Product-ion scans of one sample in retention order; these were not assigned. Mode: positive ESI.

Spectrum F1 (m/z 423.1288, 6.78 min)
[405.230, 100]
[403.206, 30]
[406.226, 24]
[387.237, 22]
[353.151, 14]
[335.176, 14]
[404.196, 14]
[305.100, 12]
[395.232, 11]
[317.096, 11]
[311.179, 11]
[307.254, 10]
[281.105, 10]
[295.128, 9]
[237.084, 9]
[283.139, 9]
[377.180, 8]
[267.127, 8]
[407.155, 8]
[393.263, 8]
[323.192, 7]
[375.229, 7]
[388.242, 7]
[317.297, 7]
[309.170, 7]
[279.110, 7]
[265.086, 7]
[363.183, 7]

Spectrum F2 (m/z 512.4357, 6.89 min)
[164.101, 100]
[263.110, 83]
[235.109, 69]
[444.184, 37]
[493.144, 25]
[495.198, 21]
[494.148, 20]
[496.256, 13]
[445.155, 11]
[369.196, 9]
[165.062, 9]
[264.006, 8]
[236.110, 7]
[477.118, 6]
[435.225, 5]
[382.211, 4]
[446.127, 4]
[442.274, 4]
[468.143, 4]
[501.902, 4]
[482.118, 3]
[492.754, 3]
[467.156, 3]
[507.149, 3]
[476.360, 3]
[253.002, 3]
[469.111, 3]
[387.211, 3]

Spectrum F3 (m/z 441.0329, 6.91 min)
[421.203, 100]
[423.208, 53]
[422.199, 33]
[293.177, 22]
[403.215, 21]
[405.193, 18]
[424.233, 17]
[283.114, 15]
[267.139, 14]
[281.151, 11]
[404.250, 10]
[311.214, 9]
[335.152, 9]
[265.138, 9]
[381.209, 7]
[393.209, 7]
[294.258, 6]
[363.219, 6]
[295.246, 6]
[285.139, 6]
[365.191, 6]
[351.190, 6]
[353.179, 5]
[299.194, 5]
[395.195, 5]
[263.158, 5]
[361.158, 5]
[305.112, 5]

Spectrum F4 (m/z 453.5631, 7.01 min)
[435.110, 100]
[436.134, 39]
[437.230, 18]
[295.133, 6]
[417.199, 6]
[407.201, 6]
[419.219, 5]
[389.164, 4]
[281.234, 3]
[434.237, 3]
[279.217, 3]
[347.189, 3]
[251.164, 3]
[297.104, 3]
[409.284, 2]
[391.248, 2]
[377.245, 2]
[289.143, 2]
[325.106, 2]
[349.148, 2]

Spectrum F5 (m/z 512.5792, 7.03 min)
[441.162, 100]
[495.198, 82]
[493.172, 66]
[387.140, 46]
[496.232, 36]
[494.207, 34]
[369.071, 29]
[442.117, 22]
[465.197, 21]
[485.103, 19]
[403.192, 17]
[477.168, 16]
[295.156, 14]
[468.129, 13]
[467.078, 12]
[391.160, 12]
[470.130, 12]
[475.213, 11]
[484.070, 11]
[435.251, 10]
[263.010, 10]
[451.106, 10]
[413.080, 10]
[466.046, 10]
[444.129, 10]
[481.133, 10]
[291.016, 9]
[421.053, 9]

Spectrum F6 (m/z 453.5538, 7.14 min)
[435.155, 100]
[436.179, 34]
[437.168, 17]
[434.162, 10]
[417.215, 9]
[293.112, 9]
[419.240, 8]
[407.213, 7]
[313.110, 7]
[311.132, 5]
[267.189, 5]
[295.150, 5]
[279.095, 4]
[389.174, 4]
[355.142, 4]
[297.138, 4]
[391.170, 4]
[347.191, 3]
[307.153, 3]
[406.224, 3]
[275.142, 3]
[367.151, 3]
[377.088, 3]
[283.085, 3]
[418.152, 3]
[416.110, 3]
[424.213, 3]
[314.070, 3]

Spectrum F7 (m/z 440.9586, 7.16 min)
[423.240, 100]
[421.212, 95]
[405.253, 50]
[422.259, 45]
[424.261, 31]
[403.266, 27]
[267.155, 27]
[387.184, 19]
[281.108, 18]
[406.223, 16]
[225.129, 15]
[279.195, 12]
[393.271, 12]
[325.202, 11]
[353.171, 11]
[351.211, 10]
[299.112, 10]
[239.227, 10]
[377.248, 10]
[361.222, 9]
[282.157, 9]
[245.182, 9]
[243.070, 9]
[285.151, 9]
[265.135, 9]
[335.177, 9]
[363.209, 9]
[347.167, 8]

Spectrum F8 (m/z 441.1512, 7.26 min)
[423.274, 100]
[424.237, 32]
[405.274, 29]
[421.250, 28]
[267.204, 23]
[422.277, 12]
[283.183, 11]
[285.151, 9]
[406.232, 7]
[244.153, 7]
[245.147, 6]
[209.133, 6]
[403.207, 6]
[227.147, 6]
[311.161, 5]
[281.114, 5]
[387.257, 5]
[249.119, 5]
[265.110, 4]
[243.100, 4]
[225.145, 4]
[268.132, 4]
[284.177, 4]
[197.122, 4]
[317.200, 4]
[229.169, 3]
[293.211, 3]
[313.198, 3]

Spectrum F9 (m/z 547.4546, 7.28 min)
[420.022, 100]
[422.029, 36]
[359.998, 33]
[385.241, 23]
[421.029, 18]
[529.205, 12]
[361.980, 10]
[487.097, 8]
[386.221, 5]
[299.984, 5]
[342.037, 4]
[528.165, 4]
[402.057, 4]
[488.119, 4]
[293.000, 4]
[294.917, 3]
[460.111, 3]
[361.017, 3]
[520.075, 3]
[513.274, 2]
[531.154, 2]
[393.001, 2]
[458.146, 2]
[282.019, 2]
[387.127, 2]
[367.264, 2]
[530.267, 2]
[333.013, 2]

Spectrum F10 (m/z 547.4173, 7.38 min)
[420.016, 100]
[421.992, 52]
[360.006, 31]
[421.008, 21]
[529.190, 19]
[361.988, 15]
[487.079, 8]
[530.181, 7]
[361.007, 7]
[341.978, 6]
[299.973, 4]
[531.080, 4]
[511.166, 3]
[528.351, 3]
[404.031, 3]
[282.037, 3]
[520.092, 3]
[489.073, 3]
[460.096, 3]
[378.024, 3]
[343.972, 3]
[232.966, 3]
[301.993, 2]
[488.102, 2]
[393.098, 2]
[528.118, 2]

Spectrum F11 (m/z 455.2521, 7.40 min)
[437.221, 100]
[435.201, 35]
[419.189, 32]
[436.195, 27]
[438.257, 26]
[439.227, 16]
[420.180, 15]
[281.134, 15]
[325.172, 11]
[409.209, 10]
[309.129, 10]
[307.202, 9]
[339.159, 9]
[418.207, 9]
[407.236, 9]
[247.100, 8]
[295.080, 7]
[279.079, 7]
[315.105, 7]
[408.228, 7]
[369.169, 7]
[327.124, 7]
[379.177, 7]
[367.045, 7]
[353.142, 7]
[299.209, 7]
[417.175, 7]
[355.184, 6]

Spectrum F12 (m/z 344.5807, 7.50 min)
[326.260, 100]
[298.261, 45]
[280.239, 38]
[327.241, 23]
[281.268, 13]
[299.254, 12]
[282.296, 8]
[241.210, 7]
[291.241, 5]
[309.264, 5]
[245.205, 4]
[328.306, 4]
[308.202, 3]
[300.292, 3]

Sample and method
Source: Fungi
Mass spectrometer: amaZon X
Study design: Crude extracts of many fungal strains isolated from plant root endosphere were profiled by UPLC-ESI-MS/MS for chemotaxonomy. Each run is a different strain in pure culture.
Preparation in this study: Crude extracts of fungal strains in pure culture analysed by UPLC-ESI-MS/MS on an amaZon X ion trap.
This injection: method: UPLC-ESI-MS/MS, amaZon X; setting: root endosphere isolate; material: crude extract of pure fungal culture
Dataset: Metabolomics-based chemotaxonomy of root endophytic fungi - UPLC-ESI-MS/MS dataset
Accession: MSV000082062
